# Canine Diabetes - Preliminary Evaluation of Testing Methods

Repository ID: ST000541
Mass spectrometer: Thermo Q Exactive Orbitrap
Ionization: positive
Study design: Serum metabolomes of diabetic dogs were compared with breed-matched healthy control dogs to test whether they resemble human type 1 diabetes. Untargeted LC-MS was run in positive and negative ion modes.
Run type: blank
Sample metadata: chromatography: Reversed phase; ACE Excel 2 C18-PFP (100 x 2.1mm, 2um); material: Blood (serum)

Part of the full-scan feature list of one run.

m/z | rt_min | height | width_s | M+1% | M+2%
89.0081 | 11.72 | 2.8e5 | 4 | - | -
155.1063 | 11.72 | 1.3e5 | 5 | - | -
73.5316 | 11.73 | 1.1e5 | 3 | - | -
82.5371 | 11.75 | 2.3e5 | 7 | - | -
91.0084 | 11.75 | 1.1e5 | 20 | - | -
213.1479 | 11.77 | 1.6e5 | 3 | 8 | -
92.5031 | 11.77 | 1.0e5 | 3 | - | -
82.0221 | 11.77 | 4.7e5 | 6 | - | -
89.0081 | 11.79 | 3.1e5 | 3 | - | -
102.0609 | 11.79 | 2.6e5 | 57 | - | -
83.5168 | 11.79 | 1.6e5 | 3 | - | -
309.1300 | 11.79 | 2.7e5 | 2 | 15 | -
837.2565 | 11.79 | 1.8e5 | 2 | 32 | 8
304.1744 | 11.79 | 1.4e5 | 2 | - | -
73.5316 | 11.79 | 1.3e5 | 5 | - | -
113.0593 | 11.79 | 1.3e5 | 3 | - | -
91.5044 | 11.80 | 6.2e5 | 20 | - | -
102.0065 | 11.80 | 2.3e5 | 15 | - | -
89.0081 | 11.81 | 2.8e5 | 2 | - | -
95.0438 | 11.81 | 2.3e5 | 8 | - | -
91.0084 | 11.81 | 1.1e5 | 5 | - | -
92.5031 | 11.81 | 9.5e4 | 3 | - | -
110.9908 | 11.82 | 9.3e4 | 3 | - | -
83.5168 | 11.83 | 1.7e5 | 4 | - | -
185.1531 | 11.83 | 1.3e5 | 4 | - | -
94.0649 | 11.84 | 9.1e4 | 62 | - | -
89.0081 | 11.85 | 3.1e5 | 1 | - | -
209.1531 | 11.85 | 1.9e5 | 3 | 17 | -
73.5316 | 11.86 | 1.1e5 | 4 | - | -
82.0221 | 11.86 | 4.1e5 | 4 | - | -
89.0081 | 11.87 | 3.0e5 | 1 | - | -
110.9890 | 11.87 | 1.1e5 | 16 | - | -
214.0890 | 11.89 | 3.0e5 | 2 | - | -
188.0614 | 11.89 | 2.2e5 | 2 | 22 | -
83.5168 | 11.89 | 1.3e5 | 1 | - | -
465.3413 | 11.89 | 1.1e5 | 5 | - | -
92.5031 | 11.90 | 1.1e5 | 3 | - | -
482.3680 | 11.90 | 4.0e5 | 5 | 29 | -
171.1376 | 11.91 | 1.9e5 | 5 | - | -
89.0081 | 11.91 | 3.1e5 | 2 | - | -
73.5315 | 11.91 | 9.8e4 | 2 | - | -
194.1170 | 11.91 | 9.3e4 | 63 | - | -
367.3309 | 11.92 | 1.5e5 | 2 | 22 | -
83.5168 | 11.92 | 1.3e5 | 2 | - | -
79.0178 | 11.92 | 1.3e5 | 15 | - | -
264.1926 | 11.92 | 1.1e5 | 11 | - | -
92.5030 | 11.92 | 8.7e4 | 2 | - | -
91.5044 | 11.94 | 6.7e5 | 4 | - | -
70.0125 | 11.94 | 4.3e5 | 3 | - | -
92.5031 | 11.94 | 9.6e4 | 1 | - | -
134.0445 | 11.95 | 1.8e5 | 2 | - | -
260.1122 | 11.95 | 1.5e5 | 2 | - | -
178.0343 | 11.95 | 9.6e4 | 2 | - | -
216.1225 | 11.95 | 1.9e5 | 2 | - | -
242.2108 | 11.95 | 9.8e4 | 13 | - | -
73.5316 | 11.95 | 1.3e5 | 3 | - | -
92.5030 | 11.95 | 9.3e4 | 1 | - | -
89.0081 | 11.96 | 3.1e5 | 2 | - | -
169.1583 | 11.96 | 2.3e5 | 3 | 12 | -
99.0138 | 11.96 | 1.6e5 | 13 | - | -
82.0221 | 11.97 | 3.8e5 | 3 | - | -
70.0125 | 11.98 | 4.2e5 | 2 | - | -
82.0221 | 11.98 | 3.7e5 | 4 | - | -
89.0081 | 11.98 | 3.2e5 | 2 | - | -
255.1585 | 12.00 | 9.8e4 | 3 | - | -
92.5031 | 12.01 | 1.1e5 | 3 | - | -
172.1693 | 12.01 | 1.1e5 | 2 | - | -
83.5168 | 12.02 | 1.3e5 | 3 | - | -
317.2793 | 12.03 | 8.9e4 | 2 | - | -
95.0438 | 12.03 | 2.4e5 | 56 | - | -
77.9985 | 12.03 | 1.0e5 | 13 | - | -
70.0125 | 12.04 | 4.1e5 | 6 | - | -
73.5316 | 12.04 | 1.2e5 | 4 | - | -
209.1893 | 12.04 | 1.0e5 | 3 | - | -
92.5032 | 12.05 | 1.1e5 | 2 | - | -
89.0081 | 12.05 | 3.7e5 | 3 | - | -
99.0138 | 12.05 | 1.6e5 | 6 | - | -
110.9902 | 12.05 | 1.2e5 | 6 | - | -
82.0221 | 12.05 | 3.8e5 | 1 | - | -
296.2552 | 12.05 | 2.4e5 | 2 | 18 | -
409.1611 | 12.05 | 2.3e5 | 2 | 24 | -
83.5168 | 12.05 | 1.4e5 | 3 | - | -
73.5316 | 12.06 | 1.1e5 | 2 | - | -
82.0220 | 12.07 | 3.2e5 | 1 | - | -
185.1532 | 12.08 | 3.0e5 | 4 | - | -
197.1895 | 12.08 | 9.5e4 | 3 | - | -
82.0220 | 12.09 | 3.6e5 | 1 | - | -
82.5371 | 12.09 | 2.3e5 | 51 | - | -
181.0855 | 12.09 | 1.7e5 | 2 | - | -
219.1374 | 12.09 | 1.1e5 | 2 | - | -
91.0084 | 12.10 | 1.4e5 | 20 | - | -
79.0178 | 12.10 | 1.1e5 | 9 | - | -
83.5168 | 12.10 | 1.3e5 | 2 | - | -
89.0081 | 12.10 | 3.5e5 | 2 | - | -
262.1431 | 12.11 | 4.3e5 | 2 | 18 | -
156.0417 | 12.11 | 9.8e4 | 44 | - | -
328.2107 | 12.11 | 1.2e5 | 2 | 29 | -
254.2105 | 12.11 | 1.0e5 | 2 | 22 | -
219.6064 | 12.11 | 9.4e4 | 2 | 31 | -
70.0125 | 12.12 | 3.8e5 | 2 | - | -
276.1927 | 12.12 | 1.8e5 | 2 | - | -
318.2992 | 12.12 | 9.1e4 | 2 | - | -
89.0081 | 12.13 | 3.6e5 | 2 | - | -
73.5316 | 12.14 | 1.0e5 | 3 | - | -
82.0192 | 12.14 | 8.8e4 | 12 | - | -
83.5168 | 12.15 | 1.2e5 | 2 | - | -
88.5089 | 12.15 | 1.1e5 | 8 | - | -
102.0644 | 12.16 | 1.2e5 | 1 | - | -
79.0178 | 12.16 | 1.0e5 | 6 | - | -
70.0125 | 12.17 | 3.7e5 | 3 | - | -
216.0958 | 12.17 | 2.8e5 | 2 | 30 | -
333.1664 | 12.17 | 2.2e5 | 2 | 14 | -
92.5223 | 12.18 | 2.0e5 | 38 | - | -
171.1376 | 12.18 | 6.7e5 | 3 | 9 | -
153.1271 | 12.18 | 2.0e5 | 3 | - | -
186.2212 | 12.18 | 3.1e5 | 3 | 14 | -
209.1531 | 12.18 | 2.9e5 | 4 | - | -
290.2682 | 12.19 | 1.6e5 | 3 | 19 | -
92.5031 | 12.19 | 1.1e5 | 2 | - | -
227.1999 | 12.19 | 1.8e5 | 2 | - | -
89.0081 | 12.20 | 3.7e5 | 2 | - | -
70.0125 | 12.20 | 3.6e5 | 1 | - | -
82.0221 | 12.20 | 3.6e5 | 13 | - | -
135.0801 | 12.20 | 9.1e4 | 7 | - | -
309.1685 | 12.21 | 1.1e5 | 3 | - | -
92.5031 | 12.21 | 1.2e5 | 2 | - | -
285.2036 | 12.21 | 9.6e4 | 3 | - | -
70.0124 | 12.22 | 3.7e5 | 2 | - | -
91.0084 | 12.23 | 1.4e5 | 4 | - | -
73.5316 | 12.23 | 1.2e5 | 5 | - | -
70.0125 | 12.24 | 4.1e5 | 2 | - | -
89.0081 | 12.25 | 3.7e5 | 2 | - | -
83.5167 | 12.25 | 1.1e5 | 1 | - | -
102.0623 | 12.25 | 1.8e5 | 3 | - | -
376.2010 | 12.25 | 2.2e5 | 4 | 26 | -
92.5031 | 12.26 | 1.0e5 | 1 | - | -
99.0138 | 12.27 | 1.6e5 | 5 | - | -
83.5168 | 12.27 | 1.4e5 | 4 | - | -
70.0125 | 12.28 | 3.4e5 | 3 | - | -
92.5032 | 12.28 | 1.4e5 | 1 | - | -
540.4097 | 12.29 | 3.2e5 | 5 | 32 | -
92.5031 | 12.30 | 1.2e5 | 3 | - | -
73.5316 | 12.31 | 1.0e5 | 2 | - | -
89.0081 | 12.31 | 3.8e5 | 4 | - | -
79.0178 | 12.32 | 8.9e4 | 5 | - | -
413.2866 | 12.32 | 2.1e5 | 2 | 23 | -
373.2938 | 12.32 | 1.6e5 | 2 | 27 | -
235.6425 | 12.32 | 1.3e5 | 2 | - | -
391.3043 | 12.33 | 2.0e5 | 2 | 27 | -
83.5168 | 12.33 | 1.2e5 | 1 | - | -
88.5089 | 12.33 | 8.7e4 | 7 | - | -
183.1740 | 12.34 | 2.2e5 | 5 | 14 | -
91.0084 | 12.34 | 1.5e5 | 5 | - | -
102.0074 | 12.34 | 1.8e5 | 2 | - | -
277.1770 | 12.34 | 9.4e4 | 5 | - | -
255.1947 | 12.34 | 9.5e4 | 4 | - | -
129.1272 | 12.35 | 6.8e5 | 3 | 9 | -
111.1164 | 12.35 | 1.8e5 | 3 | - | -
189.6063 | 12.35 | 1.1e5 | 2 | 30 | -
199.1688 | 12.35 | 1.8e5 | 5 | 15 | -
183.1376 | 12.35 | 9.4e4 | 22 | - | -
327.0073 | 12.35 | 2.8e5 | 3 | 12 | 89
92.5031 | 12.35 | 1.3e5 | 4 | - | -
73.5316 | 12.35 | 1.0e5 | 4 | - | -
91.0080 | 12.36 | 1.4e5 | 1 | - | -
89.0081 | 12.36 | 3.9e5 | 3 | - | -
88.5089 | 12.36 | 9.8e4 | 2 | - | -
108.0558 | 12.37 | 9.3e4 | 65 | - | -
79.0178 | 12.38 | 9.9e4 | 15 | - | -
83.5168 | 12.39 | 1.0e5 | 2 | - | -
177.0542 | 12.40 | 6.1e5 | 3 | 12 | -
223.0959 | 12.40 | 6.0e5 | 3 | 15 | -
149.0230 | 12.40 | 1.7e5 | 3 | - | -
172.0515 | 12.40 | 9.8e4 | 2 | - | -
84.0637 | 12.40 | 3.9e5 | 22 | - | -
163.1326 | 12.41 | 1.3e5 | 3 | - | -
92.5031 | 12.41 | 1.3e5 | 2 | - | -
359.2393 | 12.41 | 1.2e5 | 2 | 12 | -
70.0125 | 12.41 | 3.3e5 | 8 | - | -
88.5089 | 12.42 | 8.9e4 | 9 | - | -
272.2577 | 12.43 | 1.8e5 | 3 | 18 | -
92.5031 | 12.43 | 1.4e5 | 1 | - | -
89.0081 | 12.44 | 4.0e5 | 7 | - | -
191.1426 | 12.44 | 2.6e5 | 2 | 15 | -
213.1479 | 12.44 | 1.4e5 | 3 | - | -
90.0085 | 12.45 | 8.8e4 | 22 | - | -
288.2890 | 12.46 | 1.6e5 | 2 | 18 | -
73.5316 | 12.46 | 1.1e5 | 5 | - | -
77.9985 | 12.46 | 1.1e5 | 14 | - | -
82.0221 | 12.47 | 3.0e5 | 9 | - | -
110.9901 | 12.47 | 1.6e5 | 14 | - | -
83.5168 | 12.47 | 1.2e5 | 1 | - | -
102.0630 | 12.47 | 9.4e4 | 3 | - | -
92.5032 | 12.48 | 1.6e5 | 4 | - | -
288.2527 | 12.49 | 1.5e5 | 2 | 21 | -
200.2006 | 12.49 | 1.1e5 | 4 | - | -
200.2368 | 12.49 | 9.1e4 | 3 | - | -
73.5316 | 12.50 | 1.1e5 | 6 | - | -
278.2083 | 12.50 | 3.8e5 | 14 | - | -
256.2264 | 12.50 | 4.2e5 | 13 | - | -
